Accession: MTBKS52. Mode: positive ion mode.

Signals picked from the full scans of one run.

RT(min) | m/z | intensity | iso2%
3.43 | 303.150 | 6.8e1 | -
3.44 | 112.963 | 1.6e1 | -
3.45 | 504.219 | 3.0e0 | -
3.46 | 147.925 | 3.0e0 | -
3.47 | 204.169 | 2.0e0 | -
3.48 | 128.955 | 6.0e1 | -
3.48 | 137.986 | 8.0e0 | -
3.48 | 111.019 | 3.9e1 | -
3.48 | 126.962 | 9.1e0 | -
3.49 | 256.999 | 4.7e0 | -
3.50 | 149.951 | 7.1e0 | -
3.51 | 171.995 | 1.6e1 | -
3.51 | 112.957 | 1.0e1 | -
3.53 | 102.088 | 1.1e1 | -
3.53 | 180.096 | 4.1e0 | -
3.54 | 101.039 | 3.0e0 | -
3.55 | 183.072 | 2.0e0 | -
3.59 | 114.964 | 7.1e0 | -
3.59 | 159.957 | 6.1e0 | -
3.59 | 647.126 | 6.1e0 | -
3.60 | 613.142 | 7.6e1 | -
3.60 | 603.137 | 7.6e1 | -
3.60 | 681.079 | 4.4e1 | -
3.60 | 149.942 | 8.1e0 | -
3.61 | 608.621 | 2.5e1 | -
3.61 | 605.171 | 7.1e0 | -
3.62 | 436.173 | 3.2e1 | -
3.62 | 115.966 | 2.0e1 | -
3.64 | 100.505 | 9.0e0 | -
3.64 | 131.966 | 6.1e0 | -
3.65 | 177.061 | 7.7e1 | -
3.65 | 155.007 | 1.2e1 | -
3.67 | 186.961 | 3.1e1 | -
3.67 | 114.972 | 1.3e1 | -
3.67 | 110.022 | 1.1e1 | -
3.67 | 127.969 | 3.0e0 | -
3.68 | 468.125 | 1.6e1 | -
3.69 | 141.963 | 5.2e1 | -
3.69 | 111.022 | 3.9e1 | -
3.69 | 112.013 | 1.8e1 | -
3.69 | 112.957 | 9.1e0 | -
3.69 | 143.959 | 7.1e0 | -
3.70 | 117.934 | 1.1e1 | -
3.73 | 744.196 | 1.1e1 | -
3.74 | 128.956 | 5.7e1 | -
3.74 | 142.971 | 4.1e0 | -
3.75 | 130.968 | 7.0e1 | -
3.75 | 139.030 | 7.1e0 | -
3.76 | 115.964 | 1.5e1 | -
3.77 | 169.991 | 1.4e1 | -
3.79 | 111.019 | 3.5e1 | -
3.80 | 406.167 | 4.4e1 | -
3.80 | 604.137 | 3.5e1 | -
3.80 | 634.069 | 5.4e1 | -
3.80 | 675.088 | 2.9e1 | -
3.80 | 461.116 | 1.4e1 | -
3.81 | 611.118 | 1.1e1 | -
3.82 | 177.058 | 1.5e1 | -
3.83 | 149.041 | 4.1e0 | -
3.84 | 130.971 | 7.1e1 | -
3.84 | 126.960 | 4.1e0 | -
3.85 | 149.935 | 4.5e0 | -
3.86 | 1216.224 | 1.9e1 | -
3.86 | 100.512 | 9.1e0 | -
3.86 | 579.138 | 9.7e1 | -
3.86 | 603.129 | 8.9e1 | -
3.86 | 338.551 | 3.5e1 | -
3.87 | 422.154 | 5.2e1 | -
3.88 | 341.129 | 1.8e1 | -
3.88 | 708.040 | 1.6e1 | -
3.90 | 111.020 | 3.6e1 | -
3.91 | 112.961 | 1.1e1 | -
3.91 | 463.157 | 9.1e0 | -
3.92 | 970.158 | 2.1e1 | -
3.92 | 448.086 | 2.0e1 | -
3.92 | 662.044 | 1.9e1 | -
3.92 | 626.201 | 1.2e1 | -
3.95 | 158.001 | 5.1e0 | -
3.97 | 422.151 | 5.0e1 | -
3.97 | 115.968 | 1.7e1 | -
3.98 | 113.966 | 6.8e1 | -
3.98 | 114.975 | 9.1e0 | -
3.99 | 128.955 | 5.6e1 | -
3.99 | 141.962 | 4.7e1 | -
4.01 | 172.007 | 1.1e1 | -
4.02 | 111.023 | 4.2e1 | -
4.02 | 159.958 | 1.3e1 | -
4.02 | 169.980 | 1.0e1 | -
4.02 | 117.959 | 6.3e0 | -
4.03 | 133.104 | 5.1e0 | -
4.05 | 547.137 | 9.7e1 | -
4.07 | 143.962 | 1.5e1 | -
4.08 | 293.063 | 5.3e1 | -
4.08 | 699.121 | 3.1e1 | -
4.08 | 439.041 | 1.5e1 | -
4.09 | 612.152 | 2.4e1 | -
4.11 | 186.963 | 2.9e1 | -
4.12 | 112.019 | 1.4e1 | -
4.13 | 128.953 | 5.5e1 | -
4.14 | 169.985 | 1.6e1 | -
4.15 | 566.858 | 3.2e1 | -
4.16 | 569.938 | 1.5e1 | -
4.16 | 114.974 | 1.0e1 | -
4.16 | 114.078 | 6.7e0 | -
4.17 | 664.068 | 5.4e1 | -
4.17 | 567.873 | 3.2e1 | -
4.21 | 110.021 | 1.1e1 | -
4.23 | 117.961 | 9.0e0 | -
4.24 | 102.089 | 1.1e1 | -
4.25 | 141.966 | 4.9e1 | -
4.26 | 113.969 | 5.9e1 | -
4.26 | 758.242 | 9.1e0 | -
4.28 | 633.114 | 5.3e1 | -
4.28 | 1246.225 | 2.4e1 | -
4.28 | 694.078 | 2.0e1 | -
4.29 | 593.803 | 1.1e1 | -
4.30 | 536.221 | 2.4e1 | -
4.30 | 139.032 | 1.0e1 | -
4.31 | 111.021 | 4.5e1 | -
4.31 | 114.967 | 1.4e1 | -
4.34 | 611.165 | 3.2e1 | -
4.34 | 112.030 | 1.3e1 | -
4.35 | 169.978 | 1.9e1 | -
4.35 | 112.963 | 1.3e1 | -
4.35 | 391.292 | 4.1e0 | -
4.35 | 110.016 | 1.6e1 | -
4.39 | 811.132 | 3.9e1 | -
4.39 | 355.095 | 1.5e1 | -
4.39 | 484.273 | 1.0e1 | -
4.40 | 799.172 | 9.1e0 | -
4.41 | 1435.264 | 1.7e1 | -
4.41 | 626.799 | 4.6e1 | -
4.41 | 1465.259 | 4.5e1 | -
4.41 | 771.218 | 2.9e1 | -
4.42 | 820.210 | 2.2e1 | -
4.42 | 1272.297 | 1.8e1 | -
4.42 | 930.154 | 8.1e0 | -
4.44 | 481.224 | 9.1e1 | -
4.46 | 130.969 | 7.7e1 | -
4.46 | 182.970 | 1.3e1 | -
4.48 | 483.236 | 5.6e1 | -
4.48 | 249.102 | 1.4e1 | -
4.48 | 139.016 | 5.1e0 | -
4.49 | 593.122 | 1.8e1 | -
4.50 | 115.961 | 9.8e0 | -
4.51 | 128.953 | 6.0e1 | -
4.51 | 403.133 | 9.1e0 | -
4.52 | 169.991 | 1.7e1 | -
4.52 | 112.513 | 8.1e0 | -
4.52 | 682.136 | 7.4e1 | -
4.52 | 115.965 | 1.7e1 | -
4.52 | 581.139 | 4.3e0 | -
4.52 | 169.047 | 3.0e0 | -
4.53 | 685.145 | 5.5e1 | -
4.55 | 789.195 | 8.1e0 | -
4.56 | 154.999 | 1.8e1 | -
4.57 | 110.014 | 1.3e1 | -
4.57 | 142.981 | 6.1e0 | -
4.57 | 111.979 | 2.4e1 | -
4.57 | 139.984 | 1.4e1 | -
4.57 | 117.939 | 9.5e0 | -
4.58 | 182.966 | 1.1e1 | -
4.58 | 158.000 | 1.1e1 | -
4.60 | 112.017 | 1.7e1 | -
4.60 | 110.020 | 1.5e1 | -
4.63 | 156.966 | 1.3e1 | -
4.63 | 112.961 | 8.1e0 | -
4.63 | 303.890 | 7.1e0 | -
4.63 | 102.035 | 4.1e0 | -
4.63 | 137.979 | 8.1e0 | -
4.63 | 140.957 | 8.1e0 | -
4.64 | 142.968 | 7.1e0 | -
4.65 | 669.157 | 5.9e1 | -
4.66 | 137.060 | 3.1e1 | -
4.67 | 141.962 | 5.4e1 | -
4.67 | 114.971 | 1.1e1 | -
4.68 | 787.212 | 8.8e1 | -
4.68 | 597.159 | 1.0e1 | -
4.68 | 117.959 | 6.2e0 | -
4.69 | 596.128 | 1.2e1 | -
4.72 | 128.953 | 5.7e1 | -
4.74 | 115.962 | 1.7e1 | -
4.74 | 533.176 | 8.0e0 | -
4.75 | 113.966 | 7.3e1 | -
4.75 | 110.020 | 1.6e1 | -
4.75 | 578.142 | 1.2e1 | -
4.78 | 130.969 | 7.6e1 | -
4.78 | 126.956 | 1.1e1 | -
4.79 | 112.956 | 1.0e1 | -
4.79 | 169.985 | 1.6e1 | -
4.80 | 110.016 | 1.5e1 | -
4.84 | 595.167 | 4.1e1 | -
4.84 | 854.136 | 9.0e1 | -
4.84 | 147.044 | 8.7e1 | -
4.84 | 763.176 | 2.7e1 | -
4.85 | 855.143 | 9.1e1 | -
4.85 | 833.193 | 1.7e1 | -
4.87 | 744.205 | 7.0e1 | -
4.87 | 1595.273 | 3.9e1 | -
4.87 | 1594.327 | 3.4e1 | -
4.88 | 494.143 | 8.9e1 | -
4.88 | 827.129 | 6.0e1 | -
4.88 | 648.075 | 4.6e1 | -
4.90 | 145.937 | 1.4e1 | -
4.91 | 141.959 | 5.0e1 | -
4.91 | 110.012 | 1.4e1 | -
4.93 | 594.272 | 1.7e1 | -
4.94 | 182.196 | 4.8e1 | -
4.94 | 717.210 | 1.8e1 | -
4.94 | 114.071 | 9.1e0 | -
4.95 | 207.070 | 1.1e1 | -
4.95 | 303.898 | 1.0e1 | -
4.97 | 401.156 | 1.5e1 | -
4.98 | 671.192 | 6.5e1 | -
4.98 | 273.161 | 1.5e1 | -
4.98 | 114.973 | 1.3e1 | -
4.99 | 130.967 | 7.1e1 | -
4.99 | 595.175 | 3.7e1 | -
4.99 | 700.193 | 1.6e1 | -
4.99 | 773.225 | 9.1e0 | -
5.01 | 112.010 | 2.9e1 | -
5.01 | 159.970 | 1.3e1 | -
5.04 | 169.974 | 2.3e1 | -
5.05 | 117.933 | 1.1e1 | -
5.06 | 111.984 | 2.0e1 | -
5.06 | 114.966 | 1.3e1 | -
5.06 | 609.180 | 6.3e1 | -
5.06 | 171.143 | 6.1e0 | -
5.09 | 509.129 | 3.5e1 | -
5.09 | 599.124 | 1.5e1 | -
5.11 | 626.167 | 8.4e1 | -
5.11 | 115.967 | 2.4e1 | -
5.11 | 156.995 | 7.1e0 | -
5.11 | 171.143 | 6.1e0 | -
5.12 | 177.060 | 2.2e1 | -
5.12 | 129.968 | 3.0e0 | -
5.13 | 159.965 | 1.5e1 | -
5.14 | 128.954 | 8.1e1 | -
5.14 | 184.993 | 1.5e1 | -
5.14 | 140.999 | 8.4e0 | -
5.15 | 317.026 | 2.8e1 | -
5.15 | 803.213 | 2.1e1 | -
5.17 | 111.981 | 2.7e1 | -
5.17 | 588.343 | 1.8e1 | -
5.18 | 113.964 | 7.2e1 | -
5.21 | 130.971 | 8.7e1 | -
5.22 | 155.981 | 4.1e0 | -
5.24 | 130.967 | 7.2e1 | -
5.24 | 112.020 | 2.9e1 | -
5.28 | 112.016 | 2.7e1 | -
5.28 | 214.180 | 7.4e1 | -
5.28 | 497.230 | 9.1e0 | -
5.29 | 331.085 | 9.6e1 | -
5.29 | 143.964 | 1.0e1 | -
5.30 | 588.072 | 7.7e1 | -
5.30 | 830.189 | 2.9e1 | -
5.31 | 111.515 | 6.1e0 | -
5.32 | 139.016 | 5.1e0 | -
5.33 | 464.124 | 6.0e1 | -
5.34 | 845.197 | 4.2e1 | -
5.35 | 141.964 | 6.1e1 | -
5.35 | 110.017 | 2.0e1 | -
5.35 | 303.883 | 6.1e0 | -
5.36 | 128.952 | 6.6e1 | -
5.37 | 159.972 | 1.4e1 | -
5.37 | 102.090 | 1.3e1 | -
5.37 | 129.945 | 4.5e0 | -
5.38 | 100.505 | 1.2e1 | -
5.38 | 127.979 | 6.1e0 | -
5.38 | 838.305 | 5.1e0 | -
5.39 | 111.987 | 3.4e1 | -
5.39 | 112.960 | 1.6e1 | -
5.39 | 112.015 | 2.8e1 | -
5.40 | 835.277 | 2.1e1 | -
5.41 | 117.965 | 1.3e1 | -
5.42 | 171.993 | 1.9e1 | -
5.43 | 145.940 | 1.8e1 | -
5.43 | 588.071 | 3.0e0 | -
5.45 | 491.102 | 1.2e1 | -
5.46 | 113.009 | 6.1e0 | -
5.47 | 110.520 | 7.1e0 | -
5.48 | 113.967 | 7.7e1 | -
5.50 | 175.151 | 2.5e1 | -
5.51 | 100.513 | 1.9e1 | -
5.52 | 745.203 | 5.3e1 | -
5.52 | 759.216 | 5.2e1 | -
5.53 | 111.518 | 9.1e0 | -
5.56 | 110.020 | 2.7e1 | -
5.57 | 128.953 | 7.1e1 | -
5.57 | 115.967 | 2.3e1 | -
5.58 | 112.016 | 3.2e1 | -
5.61 | 137.995 | 6.1e0 | -
5.62 | 186.959 | 5.4e1 | -
5.62 | 149.950 | 1.2e1 | -
5.63 | 110.017 | 2.0e1 | -
5.65 | 141.964 | 6.3e1 | -
5.65 | 169.987 | 2.2e1 | -
5.65 | 143.966 | 1.3e1 | -
5.66 | 139.985 | 1.5e1 | -
5.66 | 303.885 | 9.1e0 | -
5.66 | 102.086 | 9.1e0 | -
5.67 | 802.216 | 7.4e1 | -
5.67 | 275.885 | 7.1e0 | -
5.67 | 129.056 | 3.0e0 | -
5.68 | 131.975 | 5.1e0 | -
5.69 | 567.175 | 4.6e1 | -
5.69 | 727.231 | 5.1e0 | -
5.71 | 141.001 | 8.2e0 | -
5.72 | 691.194 | 3.7e1 | -
5.72 | 171.147 | 3.0e0 | -
5.72 | 141.959 | 6.0e1 | -
5.74 | 110.020 | 2.1e1 | -
5.74 | 178.990 | 4.1e0 | -
5.76 | 143.965 | 1.9e1 | -
5.76 | 209.081 | 3.0e0 | -
5.79 | 141.963 | 6.6e1 | -
5.80 | 143.962 | 1.2e1 | -
5.81 | 171.994 | 1.9e1 | -
5.82 | 413.040 | 1.9e1 | -
5.83 | 100.508 | 1.6e1 | -
5.84 | 115.960 | 2.1e1 | -
5.86 | 139.987 | 1.7e1 | -
5.86 | 111.520 | 1.3e1 | -
5.88 | 156.969 | 1.9e1 | -
5.88 | 117.951 | 1.5e1 | -
5.88 | 112.956 | 1.1e1 | -
5.89 | 139.040 | 2.8e1 | -
5.89 | 182.983 | 1.8e1 | -
5.90 | 115.967 | 1.9e1 | -
5.90 | 930.522 | 1.1e1 | -
5.91 | 690.199 | 7.1e0 | -
5.93 | 100.514 | 1.5e1 | -
5.93 | 100.008 | 6.1e0 | -
5.94 | 689.197 | 2.0e1 | -
5.95 | 114.965 | 1.4e1 | -
5.96 | 112.965 | 1.1e1 | -
5.97 | 110.017 | 2.6e1 | -
5.99 | 111.979 | 3.3e1 | -
5.99 | 171.151 | 4.1e0 | -
6.00 | 113.965 | 9.0e1 | -
6.00 | 141.965 | 6.8e1 | -
6.00 | 124.958 | 5.3e0 | -
6.01 | 100.511 | 1.5e1 | -
6.04 | 186.961 | 4.7e1 | -
6.04 | 114.967 | 1.6e1 | -
6.05 | 112.965 | 1.6e1 | -
6.06 | 699.179 | 4.4e1 | -
6.06 | 139.990 | 1.7e1 | -
6.06 | 1704.574 | 5.1e0 | -
6.06 | 632.166 | 5.1e0 | -
6.07 | 126.966 | 8.1e0 | -
6.09 | 130.969 | 9.6e1 | -
6.10 | 171.999 | 2.4e1 | -
6.10 | 157.998 | 8.3e0 | -
6.10 | 140.987 | 7.1e0 | -
6.10 | 709.203 | 4.1e0 | -
6.10 | 115.967 | 2.5e1 | -
6.10 | 114.971 | 1.7e1 | -
6.12 | 689.220 | 9.6e1 | -
6.12 | 102.092 | 6.1e0 | -
6.20 | 139.993 | 2.2e1 | -
6.21 | 1702.095 | 1.1e1 | -
6.21 | 1123.234 | 6.1e0 | -
6.21 | 796.249 | 1.1e1 | -
6.23 | 169.979 | 2.3e1 | -
6.23 | 137.980 | 8.6e0 | -
6.25 | 110.520 | 4.1e0 | -
6.26 | 145.930 | 1.2e1 | -
6.26 | 127.965 | 5.1e0 | -
6.26 | 262.867 | 3.0e0 | -
6.27 | 102.091 | 1.0e1 | -
6.27 | 242.890 | 5.1e0 | -
6.27 | 1461.813 | 1.3e1 | -
6.28 | 187.951 | 6.1e0 | -
6.29 | 112.016 | 4.0e1 | -
6.29 | 102.509 | 5.1e0 | -
6.29 | 100.019 | 5.1e0 | -
6.30 | 201.006 | 8.1e0 | -
6.32 | 165.989 | 7.1e0 | -
6.32 | 599.185 | 9.1e0 | -
6.33 | 112.959 | 1.6e1 | -
6.33 | 394.247 | 6.1e0 | -
6.34 | 139.984 | 1.4e1 | -
6.35 | 481.310 | 2.3e1 | -
6.36 | 142.976 | 9.1e0 | -
6.38 | 877.250 | 3.0e0 | -
6.39 | 110.016 | 3.3e1 | -
6.39 | 115.963 | 1.9e1 | -
6.39 | 110.524 | 7.1e0 | -
6.40 | 114.073 | 7.1e0 | -
6.41 | 803.339 | 6.1e0 | -
6.41 | 208.935 | 3.0e0 | -
6.43 | 177.060 | 3.6e1 | -
6.43 | 102.086 | 8.1e0 | -
6.43 | 1461.866 | 1.0e1 | -
6.45 | 269.145 | 1.0e1 | -
6.46 | 141.963 | 7.2e1 | -
6.47 | 137.985 | 1.2e1 | -
6.47 | 187.951 | 5.1e0 | -
6.47 | 113.068 | 4.1e0 | -
